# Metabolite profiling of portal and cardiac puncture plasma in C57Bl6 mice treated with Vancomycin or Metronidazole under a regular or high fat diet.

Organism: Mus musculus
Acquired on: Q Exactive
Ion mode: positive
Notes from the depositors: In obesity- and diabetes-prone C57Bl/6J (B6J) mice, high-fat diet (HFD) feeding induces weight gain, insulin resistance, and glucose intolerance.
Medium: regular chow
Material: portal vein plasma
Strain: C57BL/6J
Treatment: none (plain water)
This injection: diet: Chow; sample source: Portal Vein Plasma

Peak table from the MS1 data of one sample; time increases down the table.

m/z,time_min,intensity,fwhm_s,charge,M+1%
176.089,3.88,3.9e5,9,-,-
162.054,3.88,3.6e5,11,-,-
731.174,3.90,1.8e5,6,1,41
369.349,3.93,3.5e5,9,1,29
498.285,3.98,4.1e5,13,1,30
480.275,4.00,4.0e5,12,1,29
755.553,4.00,1.7e5,9,-,-
146.059,4.01,2.1e6,9,1,11
139.049,4.02,1.5e6,10,-,-
284.205,4.02,1.6e5,15,-,-
267.178,4.04,3.8e5,13,-,-
462.194,4.04,2.2e5,8,-,-
288.106,4.05,3.5e5,5,1,12
121.039,4.06,6.1e5,10,-,-
250.092,4.06,2.4e5,12,-,-
717.194,4.06,2.0e5,7,-,-
120.044,4.06,1.8e5,6,-,-
664.192,4.06,1.7e5,6,1,54
131.533,4.07,2.8e5,1,-,-
111.020,4.07,2.5e5,1,-,-
316.084,4.08,3.5e5,13,-,-
327.137,4.08,2.0e5,8,-,-
183.075,4.08,3.9e5,10,-,-
146.055,4.08,3.2e5,2,-,-
171.101,4.08,1.8e5,8,-,-
107.052,4.09,1.9e5,11,-,-
145.049,4.09,3.5e5,10,-,-
212.112,4.10,7.2e5,10,-,-
654.125,4.10,1.6e5,7,-,-
116.070,4.10,1.1e6,3,1,5
146.055,4.10,3.7e5,2,-,-
133.054,4.10,2.4e5,3,-,-
342.246,4.10,1.7e5,13,-,-
178.052,4.10,2.4e5,5,-,-
147.050,4.10,2.2e5,13,-,-
194.047,4.11,8.5e5,8,-,-
190.106,4.11,4.6e5,9,-,-
189.061,4.11,4.4e5,12,-,-
232.189,4.11,2.4e5,8,-,-
616.171,4.11,1.1e6,10,1,39
